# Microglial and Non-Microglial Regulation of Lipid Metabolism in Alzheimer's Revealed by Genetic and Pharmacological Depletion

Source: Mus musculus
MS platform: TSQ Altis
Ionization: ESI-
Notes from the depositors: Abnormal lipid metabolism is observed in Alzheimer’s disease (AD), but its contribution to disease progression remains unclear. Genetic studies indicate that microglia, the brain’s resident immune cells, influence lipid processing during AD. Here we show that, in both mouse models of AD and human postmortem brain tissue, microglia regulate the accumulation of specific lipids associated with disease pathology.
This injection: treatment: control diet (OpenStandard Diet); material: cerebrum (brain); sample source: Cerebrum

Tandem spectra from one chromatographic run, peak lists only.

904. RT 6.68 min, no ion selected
#m/z (Th)	INTENSITY (%)
550.4674	53
551.8155	7
561.5834	10
564.3749	100
565.6532	18
646.6124	6
647.5129	5
648.6043	5
660.2516	5

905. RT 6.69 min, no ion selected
#m/z (Th)	INTENSITY (%)
536.7699	5
550.4515	92
551.8781	6
553.5842	5
564.4526	100
646.6303	21
647.4175	8

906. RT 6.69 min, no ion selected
#m/z (Th)	INTENSITY (%)
550.4946	100
551.4356	10
564.4568	93
565.4167	43
566.5430	13
581.5003	10
646.7461	10
647.7511	14

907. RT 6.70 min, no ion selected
#m/z (Th)	INTENSITY (%)
550.4407	100
551.4697	5
564.4564	73
565.6005	26
646.6597	5

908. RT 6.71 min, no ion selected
#m/z (Th)	INTENSITY (%)
550.4117	34
551.7006	13
564.4117	100
565.5455	14
620.7362	7
633.3338	8
634.5025	12
646.4671	8

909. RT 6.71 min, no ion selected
#m/z (Th)	INTENSITY (%)
550.4395	69
551.5609	14
552.6185	10
564.5054	100
565.6569	31
571.1677	9
646.5966	11
647.7170	13

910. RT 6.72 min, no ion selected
#m/z (Th)	INTENSITY (%)
550.3836	47
551.4534	30
563.2511	10
564.4920	100
565.4042	49
646.8148	42
647.4559	6
650.9167	5
665.6667	10
667.6667	4
673.3349	6

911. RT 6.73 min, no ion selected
#m/z (Th)	INTENSITY (%)
550.4151	88
551.5212	34
564.4719	100
565.4437	81
593.5794	17
619.4480	5
621.5341	5
646.4167	10
647.6292	27
649.5989	7

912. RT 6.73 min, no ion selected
#m/z (Th)	INTENSITY (%)
550.3898	48
551.2236	19
551.7538	7
564.4922	100
565.1274	9
565.6610	15
566.5465	16
646.6298	17
647.5000	8

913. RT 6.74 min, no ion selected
#m/z (Th)	INTENSITY (%)
550.3979	59
551.4113	57
562.3333	7
564.5117	100
565.6049	41
646.6684	7
649.5013	13
670.5833	9
675.3333	5

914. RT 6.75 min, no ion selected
#m/z (Th)	INTENSITY (%)
506.2532	21
511.5833	5
532.5833	7
550.5005	92
551.4888	16
563.6677	7
564.5135	100
565.4446	31
566.7238	5
588.5833	10
646.6339	21
647.6667	5
648.6739	9
657.5141	5

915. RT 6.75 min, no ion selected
#m/z (Th)	INTENSITY (%)
536.2500	18
550.4139	50
551.5924	24
564.4486	100
565.4543	14
566.6667	7
592.7165	6
646.5478	18
647.4616	28

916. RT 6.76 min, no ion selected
#m/z (Th)	INTENSITY (%)
550.4125	53
551.5070	27
564.5164	100
565.5311	31
566.5000	6
578.5000	7
592.4570	18
606.5841	7
647.5211	5
673.5148	5

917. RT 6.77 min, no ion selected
#m/z (Th)	INTENSITY (%)
550.3751	47
564.5414	100
565.5889	5
648.7994	5

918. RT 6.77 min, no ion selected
#m/z (Th)	INTENSITY (%)
550.5412	76
551.5373	5
564.4647	100
565.3871	41
646.5857	5
647.9202	5
664.2516	8

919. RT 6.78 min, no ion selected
#m/z (Th)	INTENSITY (%)
550.4194	99
564.4466	100
565.5717	14
618.9167	10
634.6978	8
638.5031	5

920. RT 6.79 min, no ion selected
#m/z (Th)	INTENSITY (%)
537.5833	6
550.5548	32
551.5084	51
564.4285	100
565.4534	8
577.5000	5
580.4167	7
581.1679	8
646.6721	5
647.5000	6
650.6667	6

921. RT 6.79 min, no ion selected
#m/z (Th)	INTENSITY (%)
550.4578	60
551.5522	29
552.5000	10
564.4421	100
565.4953	39
566.3809	6
575.4232	7
582.4202	7
592.3375	11
646.7292	35
647.6410	10

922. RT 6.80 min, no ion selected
#m/z (Th)	INTENSITY (%)
550.6549	52
564.5328	100
565.6545	19
592.5845	6
621.6667	7
646.4966	21
647.8036	16
673.4184	5

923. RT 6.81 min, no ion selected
#m/z (Th)	INTENSITY (%)
536.4340	5
550.6673	89
551.4156	4
556.4291	24
564.4492	100
565.5282	48
566.6414	4
592.6345	17
606.5933	36
609.0833	6
618.5261	6
620.8464	14
621.5021	10
633.3333	5
641.4167	6
646.6503	4
647.4575	27

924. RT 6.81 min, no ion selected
#m/z (Th)	INTENSITY (%)
550.3935	93
551.4709	14
555.6667	37
564.5430	100
565.4225	27
581.4167	10
592.5348	9
646.6459	8
647.7507	6

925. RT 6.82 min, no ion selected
#m/z (Th)	INTENSITY (%)
550.3897	100
551.5010	31
564.0714	10
564.6579	66
565.4921	41
615.5836	6
618.7731	6
619.6686	4
646.5784	40
647.6772	19
673.5044	4

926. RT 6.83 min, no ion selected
#m/z (Th)	INTENSITY (%)
550.5317	48
551.4505	24
564.3984	100
565.3012	18
565.8333	5
646.4891	16
647.6667	12

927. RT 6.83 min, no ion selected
#m/z (Th)	INTENSITY (%)
550.3837	59
551.5556	26
564.4208	100
565.5483	18
587.2509	4
593.7500	5
618.5856	6
643.2790	4
644.5021	10
646.5711	37
647.5602	12
649.6674	7

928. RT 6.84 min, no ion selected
#m/z (Th)	INTENSITY (%)
537.2696	7
550.4485	75
551.7332	55
552.5009	7
564.4183	100
565.4853	38
567.2500	10
578.4167	7

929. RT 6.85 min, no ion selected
#m/z (Th)	INTENSITY (%)
550.4131	38
551.3450	25
564.5057	100
565.5357	36
618.4167	5
632.6977	4
644.5851	4
646.7322	12
647.4747	10

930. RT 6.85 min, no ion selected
#m/z (Th)	INTENSITY (%)
550.5078	97
551.6274	10
564.3940	100
565.4201	23
566.5972	27
646.6783	16
647.6667	12

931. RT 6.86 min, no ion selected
#m/z (Th)	INTENSITY (%)
539.4176	7
550.4933	35
551.4696	19
563.3333	12
564.4958	100
565.5238	34
574.7500	6
577.5097	8
593.5836	5
620.3333	7
634.6703	8
646.5295	5
674.4219	8

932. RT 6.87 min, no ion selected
#m/z (Th)	INTENSITY (%)
536.4194	4
550.4463	96
560.5010	5
564.5307	100
565.3168	29
587.1667	5
646.6230	9

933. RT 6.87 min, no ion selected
#m/z (Th)	INTENSITY (%)
550.3703	44
551.7500	7
564.4532	100
565.6582	38
592.5835	6
647.3974	9
652.0000	12
676.7518	10

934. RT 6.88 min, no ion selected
#m/z (Th)	INTENSITY (%)
550.5120	80
551.3448	6
564.3798	100
565.4523	20
646.6208	8
658.6673	8
660.5000	6

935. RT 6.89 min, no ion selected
#m/z (Th)	INTENSITY (%)
536.7499	5
550.3323	52
551.5389	14
556.3333	4
564.5075	100
565.5313	12
566.5843	10
620.5751	7
635.5000	6
646.4688	14
648.6667	10

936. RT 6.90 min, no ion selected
#m/z (Th)	INTENSITY (%)
515.6667	4
541.1921	12
544.0840	5
550.4402	60
551.4011	19
564.3625	100
577.1677	5
592.3848	9
613.4170	21
646.5834	14
673.6032	13

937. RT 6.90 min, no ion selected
#m/z (Th)	INTENSITY (%)
550.2968	65
551.4926	5
563.4183	10
564.4834	100
565.3987	37
592.7101	6
609.3333	5
669.5836	7

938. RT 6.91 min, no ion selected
#m/z (Th)	INTENSITY (%)
512.0000	11
541.5076	5
550.4108	57
551.4902	18
552.8350	13
562.4167	8
564.4597	100
565.4085	53
620.4850	7
634.6667	6
646.5567	37
663.4189	14

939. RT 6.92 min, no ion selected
#m/z (Th)	INTENSITY (%)
539.6667	6
540.5863	16
550.5618	100
551.4760	20
564.3544	74
565.3420	37
566.7526	9
632.7500	7
646.5595	11
647.4739	8

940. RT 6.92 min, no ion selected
#m/z (Th)	INTENSITY (%)
547.0845	6
550.4496	94
551.6415	30
552.3377	8
563.4169	18
564.4309	100
565.5283	29
566.6680	4
567.7517	5
607.3361	9
621.3842	9
622.6028	4
634.8338	7
646.5915	55
648.9173	14
653.4168	13

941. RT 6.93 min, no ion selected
#m/z (Th)	INTENSITY (%)
550.4833	64
551.6673	11
564.4752	100
584.5837	10
592.5513	5
646.5195	7
647.5947	5

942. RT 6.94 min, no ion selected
#m/z (Th)	INTENSITY (%)
550.4631	40
551.7565	5
564.4712	100
646.3533	10
647.1097	4
673.2512	4

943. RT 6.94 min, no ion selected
#m/z (Th)	INTENSITY (%)
550.4998	70
551.2855	32
556.3373	32
564.0363	25
564.5756	100
565.5548	49
566.3026	24
577.3333	11
646.4167	7
